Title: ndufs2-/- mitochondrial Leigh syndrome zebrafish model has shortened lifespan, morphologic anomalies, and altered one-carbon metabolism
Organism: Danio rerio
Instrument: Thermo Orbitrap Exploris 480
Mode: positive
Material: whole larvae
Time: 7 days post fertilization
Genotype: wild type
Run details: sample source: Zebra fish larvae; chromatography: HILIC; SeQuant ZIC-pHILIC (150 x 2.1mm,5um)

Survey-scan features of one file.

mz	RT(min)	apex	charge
86.060	6.13	1.1e5	-
979.176	6.13	1.1e5	-
186.053	6.13	7.5e4	-
161.165	6.13	7.1e4	-
316.051	6.13	6.8e4	-
151.062	6.15	7.5e5	-
104.993	6.15	4.9e5	-
174.041	6.15	1.9e5	-
102.055	6.15	1.7e5	-
194.023	6.15	1.5e5	-
170.166	6.15	1.3e5	-
207.124	6.15	1.1e5	-
254.031	6.15	9.9e4	-
511.263	6.15	9.9e4	-
94.045	6.15	9.4e4	-
331.235	6.15	8.7e4	-
120.102	6.15	7.8e4	-
84.045	6.15	6.9e4	-
184.046	6.15	6.5e4	-
158.129	6.18	7.2e5	-
226.117	6.18	5.7e5	-
146.166	6.18	5.0e5	-
199.039	6.18	4.2e5	-
367.095	6.18	3.5e5	-
236.150	6.18	3.4e5	-
246.165	6.18	2.1e5	-
144.928	6.18	1.2e5	-
247.005	6.18	1.0e5	-
186.124	6.18	9.0e4	-
286.125	6.18	8.9e4	-
128.954	6.18	8.6e4	-
170.060	6.18	8.1e4	-
125.108	6.18	7.2e4	-
205.132	6.20	1.2e6	-
160.097	6.20	5.2e5	-
180.077	6.20	4.7e5	-
158.013	6.20	3.8e5	-
124.025	6.20	3.1e5	-
166.073	6.20	2.5e5	-
979.844	6.20	2.0e5	-
124.087	6.20	1.6e5	-
158.118	6.20	9.0e4	-
574.357	6.20	7.9e4	-
171.150	6.23	1.4e6	-
140.002	6.23	9.5e5	-
276.050	6.23	5.7e5	-
204.124	6.23	5.5e5	-
216.081	6.23	4.4e5	-
946.480	6.23	3.4e5	-
302.060	6.23	3.1e5	-
143.082	6.23	2.8e5	-
187.127	6.23	2.2e5	-
204.143	6.23	1.5e5	-
276.192	6.23	1.0e5	-
260.076	6.25	8.4e5	-
712.124	6.25	7.2e5	1
167.049	6.25	5.5e5	-
371.119	6.25	4.7e5	-
166.052	6.25	4.6e5	-
693.141	6.25	2.9e5	-
931.187	6.25	2.2e5	-
479.086	6.25	2.0e5	-
795.186	6.25	1.8e5	-
743.441	6.25	1.3e5	-
280.078	6.27	1.3e6	1
696.150	6.27	1.2e6	-
493.062	6.27	7.0e5	-
250.052	6.27	6.7e5	-
462.117	6.27	5.2e5	-
685.153	6.27	3.7e5	2
915.213	6.27	3.6e5	-
674.659	6.27	3.5e5	2
677.166	6.27	3.3e5	2
237.041	6.27	3.2e5	-
567.635	6.27	3.1e5	2
517.335	6.27	2.6e5	-
213.124	6.27	2.1e5	-
418.138	6.27	2.0e5	-
195.123	6.27	1.6e5	-
227.140	6.27	1.6e5	-
686.201	6.27	1.1e5	-
157.080	6.30	1.5e6	-
877.244	6.30	9.1e5	1
680.176	6.30	9.1e5	1
274.000	6.30	9.1e5	-
455.097	6.30	5.1e5	1
226.776	6.30	4.6e5	-
95.061	6.30	4.5e5	-
226.119	6.30	4.4e5	-
154.098	6.30	3.7e5	-
456.109	6.30	3.3e5	-
130.086	6.30	3.1e5	-
607.321	6.30	3.1e5	-
614.218	6.30	2.9e5	-
280.064	6.30	2.7e5	-
174.059	6.30	1.9e5	-
233.071	6.30	1.9e5	-
235.104	6.30	1.9e5	-
636.187	6.30	1.8e5	-
275.998	6.30	1.6e5	-
497.128	6.30	1.6e5	-
925.168	6.30	1.6e5	-
158.165	6.30	1.3e5	-
111.068	6.30	1.3e5	-
81.044	6.30	1.2e5	-
728.098	6.30	1.2e5	-
1113.282	6.30	1.1e5	-
318.034	6.30	1.1e5	-
104.107	6.30	1.0e5	-
658.181	6.32	1.5e6	1
674.155	6.32	1.3e6	1
893.218	6.32	1.2e6	1
433.115	6.32	9.3e5	1
233.132	6.32	9.1e5	-
296.056	6.32	6.8e5	-
455.093	6.32	6.4e5	1
909.192	6.32	5.7e5	-
630.195	6.32	4.5e5	-
221.067	6.32	3.7e5	-
224.129	6.32	3.6e5	-
690.132	6.32	3.4e5	-
157.074	6.32	3.2e5	-
281.079	6.32	2.9e5	-
471.071	6.32	2.7e5	-
802.672	6.32	2.7e5	-
163.133	6.32	1.8e5	-
82.052	6.32	1.3e5	-
856.252	6.32	1.3e5	-
652.164	6.32	1.2e5	-
920.189	6.32	1.0e5	-
440.135	6.34	4.0e5	-
478.091	6.34	3.6e5	-
257.136	6.34	2.2e5	-
282.076	6.34	2.2e5	-
666.169	6.34	1.9e5	-
178.060	6.34	1.8e5	-
586.619	6.34	1.5e5	-
871.226	6.34	1.3e5	-
652.177	6.34	1.2e5	-
279.094	6.37	3.9e5	-
899.238	6.37	2.5e5	-
575.623	6.37	2.4e5	-
556.639	6.37	2.1e5	2
879.246	6.37	1.9e5	-
688.163	6.37	1.7e5	-
212.092	6.39	8.5e5	-
146.165	6.39	7.2e5	-
239.106	6.39	6.0e5	-
178.061	6.39	2.3e5	-
855.249	6.39	1.7e5	-
559.648	6.39	1.6e5	-
803.172	6.39	1.5e5	-
318.036	6.39	1.5e5	-
904.216	6.39	1.4e5	-
192.123	6.42	2.9e5	-
677.166	6.42	2.1e5	-
257.090	6.42	1.9e5	-
156.113	6.42	1.8e5	-
159.113	6.42	1.5e5	-
444.294	6.42	1.2e5	-
120.066	6.44	1.0e6	-
160.061	6.44	9.3e5	-
284.099	6.44	6.6e5	-
277.187	6.44	5.0e5	-
306.081	6.44	4.5e5	-
330.087	6.44	2.4e5	-
794.685	6.44	2.4e5	-
494.065	6.44	2.0e5	-
82.053	6.44	1.8e5	-
495.060	6.44	1.7e5	-
150.113	6.44	1.6e5	-
241.116	6.44	1.3e5	-
899.116	6.44	1.3e5	-
228.233	6.44	1.3e5	-
119.090	6.46	1.0e6	-
322.055	6.46	5.3e5	-
433.124	6.46	2.8e5	-
697.154	6.46	2.1e5	-
409.176	6.46	2.0e5	-
395.168	6.46	1.7e5	-
239.149	6.46	1.6e5	-
281.100	6.46	1.2e5	-
115.087	6.46	1.0e5	-
146.117	6.49	1.4e6	-
455.106	6.49	9.9e5	-
160.097	6.49	5.7e5	-
234.078	6.49	4.4e5	-
83.060	6.49	4.0e5	-
195.123	6.49	2.2e5	-
93.045	6.49	2.2e5	-
359.241	6.49	2.1e5	-
220.066	6.49	2.0e5	-
111.055	6.49	1.7e5	-
198.517	6.49	1.1e5	-
385.257	6.49	9.2e4	-
130.159	6.51	8.1e5	-
150.066	6.51	5.9e5	-
194.118	6.51	5.3e5	-
134.072	6.51	2.6e5	-
172.153	6.51	2.2e5	-
361.245	6.51	2.2e5	-
905.935	6.51	1.9e5	-
685.204	6.51	1.9e5	-
979.509	6.51	1.7e5	-
84.081	6.51	1.5e5	-
758.223	6.51	1.4e5	-
614.835	6.51	1.2e5	-
432.282	6.51	1.1e5	-
900.243	6.51	1.1e5	-
173.092	6.51	1.1e5	-
357.250	6.51	1.0e5	-
330.203	6.51	9.7e4	-
846.294	6.51	8.0e4	-
288.204	6.53	4.2e5	-
144.102	6.53	3.9e5	-
152.071	6.53	2.2e5	-
453.140	6.53	1.8e5	-
471.080	6.53	1.5e5	-
112.112	6.53	1.5e5	-
192.075	6.53	1.2e5	-
214.091	6.53	1.2e5	-
505.281	6.53	9.1e4	-
231.171	6.56	1.3e6	-
162.113	6.56	1.2e6	1
632.339	6.56	9.3e5	-
198.160	6.56	6.4e5	-
199.094	6.56	4.0e5	-
783.878	6.56	3.1e5	2
714.373	6.56	2.2e5	-
469.114	6.56	2.1e5	-
242.152	6.56	2.1e5	-
238.075	6.56	1.9e5	-
97.040	6.56	1.8e5	-
186.113	6.56	1.3e5	-
158.118	6.56	1.2e5	-
805.681	6.56	1.0e5	-
130.087	6.56	9.3e4	-
178.123	6.58	3.6e5	-
134.118	6.58	3.3e5	-
614.334	6.58	1.5e5	-
705.889	6.58	9.1e4	-
175.153	6.61	1.0e6	-
171.113	6.61	6.2e5	-
201.160	6.61	3.5e5	-
295.123	6.61	2.8e5	-
359.230	6.61	1.9e5	-
158.129	6.61	1.8e5	-
188.129	6.61	9.7e4	-
381.213	6.61	6.8e4	-
632.841	6.63	5.5e5	-
115.123	6.63	3.9e5	-
302.060	6.63	3.6e5	-
184.145	6.63	2.9e5	-
185.129	6.63	2.2e5	-
265.178	6.63	1.7e5	-
184.181	6.63	1.5e5	-
108.056	6.63	1.1e5	-
120.966	6.63	8.5e4	-
191.141	6.63	7.6e4	-
400.038	6.63	6.9e4	-
104.071	6.65	1.0e6	-
119.126	6.65	8.8e5	-
593.331	6.65	1.7e5	1
98.097	6.65	1.4e5	-
129.103	6.65	1.2e5	-
177.143	6.65	1.1e5	-
157.134	6.65	1.0e5	-
318.038	6.65	9.5e4	-
772.275	6.65	9.5e4	-
384.064	6.65	8.8e4	-
144.139	6.65	6.9e4	-
115.050	6.65	6.8e4	-
591.326	6.65	6.6e4	-
765.383	6.65	6.4e4	-
260.197	6.68	6.6e5	-
158.154	6.68	3.3e5	-
124.025	6.68	2.9e5	-
152.107	6.68	2.7e5	-
713.871	6.68	2.6e5	1
184.065	6.68	2.3e5	-
179.118	6.68	1.8e5	-
465.199	6.68	1.3e5	-
100.076	6.68	1.3e5	-
211.069	6.68	1.3e5	-
176.023	6.68	9.8e4	-
182.067	6.68	8.6e4	-
94.930	6.68	7.4e4	-
130.123	6.68	7.1e4	-
186.996	6.68	6.7e4	-
178.119	6.70	1.3e6	-
199.039	6.70	4.9e5	-
189.087	6.70	2.6e5	-
128.954	6.70	1.6e5	-
331.235	6.70	1.6e5	-
212.126	6.70	1.4e5	-
160.108	6.70	1.3e5	-
418.267	6.70	1.0e5	-
227.224	6.70	9.6e4	-
141.006	6.70	7.2e4	-
117.102	6.70	7.2e4	-
278.956	6.70	7.2e4	-
174.128	6.72	1.9e5	-
199.002	6.72	1.2e5	-
125.071	6.72	8.9e4	-
329.008	6.72	8.5e4	-
136.940	6.72	7.4e4	-
201.072	6.75	6.2e5	1
142.035	6.75	5.7e5	-
158.013	6.75	4.6e5	-
144.928	6.75	3.6e5	-
189.124	6.75	2.4e5	-
633.342	6.75	2.0e5	2
262.982	6.75	1.7e5	-
170.166	6.75	1.6e5	-
222.006	6.75	1.4e5	-
224.089	6.75	1.2e5	-
148.134	6.75	1.1e5	-
206.078	6.75	8.6e4	-
643.330	6.75	7.9e4	-
559.346	6.75	7.2e4	-
202.073	6.75	7.2e4	-
184.074	6.75	7.2e4	-
140.002	6.77	1.2e6	-
165.055	6.77	1.1e6	1
163.110	6.77	9.8e5	-
200.069	6.77	8.3e5	-
87.044	6.77	7.6e5	-
166.052	6.77	5.2e5	-
323.218	6.77	4.4e5	-
104.992	6.77	4.4e5	-
247.004	6.77	3.3e5	-
160.046	6.77	2.6e5	-
261.145	6.77	2.4e5	-
103.039	6.77	2.3e5	-
244.104	6.77	2.0e5	-
262.979	6.77	1.8e5	-
111.092	6.77	1.7e5	-
102.092	6.77	1.5e5	-
222.056	6.77	1.5e5	-
144.066	6.77	1.1e5	-
751.868	6.77	1.1e5	2
184.046	6.77	9.7e4	-
991.007	6.77	9.4e4	-
182.078	6.77	9.4e4	-
751.903	6.77	8.4e4	-
257.125	6.77	6.9e4	-
307.223	6.80	4.0e5	-
160.902	6.80	2.6e5	-
206.028	6.80	1.9e5	-
295.130	6.80	1.8e5	-
146.121	6.80	1.5e5	-
673.818	6.80	1.4e5	2
233.150	6.80	1.4e5	-
321.239	6.80	1.3e5	-
239.103	6.80	1.2e5	-
614.862	6.80	1.1e5	2
375.236	6.80	1.0e5	-
146.124	6.80	1.0e5	-
824.035	6.80	1.0e5	-
91.054	6.80	9.1e4	-
146.114	6.80	8.7e4	-
543.794	6.80	8.6e4	-
646.378	6.80	8.3e4	-
344.982	6.80	8.3e4	-
146.110	6.80	6.8e4	-
264.001	6.80	6.7e4	-
184.095	6.82	1.4e6	1
178.134	6.82	9.2e5	1
161.131	6.82	1.7e5	-
168.100	6.82	1.5e5	-
101.060	6.82	1.2e5	-
139.051	6.82	1.2e5	-
808.885	6.82	9.5e4	2
262.177	6.82	7.9e4	-
165.055	6.84	1.4e6	1
136.076	6.84	4.9e5	-
90.091	6.84	1.8e5	-
242.020	6.84	1.7e5	-
286.054	6.84	1.3e5	-
84.045	6.84	8.0e4	-
94.045	6.84	7.8e4	-
144.033	6.84	7.7e4	-
102.055	6.84	7.7e4	-
188.092	6.84	6.6e4	-
384.031	6.84	6.5e4	-
226.046	6.87	3.6e5	-
123.044	6.87	1.8e5	-
144.102	6.87	1.7e5	-
472.219	6.87	1.1e5	-
206.103	6.87	9.7e4	-
119.049	6.87	9.2e4	-
660.321	6.87	8.1e4	-
294.182	6.89	1.2e5	-
341.158	6.89	8.4e4	-
201.053	6.89	8.4e4	-
785.404	6.89	7.6e4	-
157.061	6.91	3.8e5	-
288.204	6.91	2.2e5	-
861.930	6.91	2.1e5	2
214.083	6.91	1.8e5	-
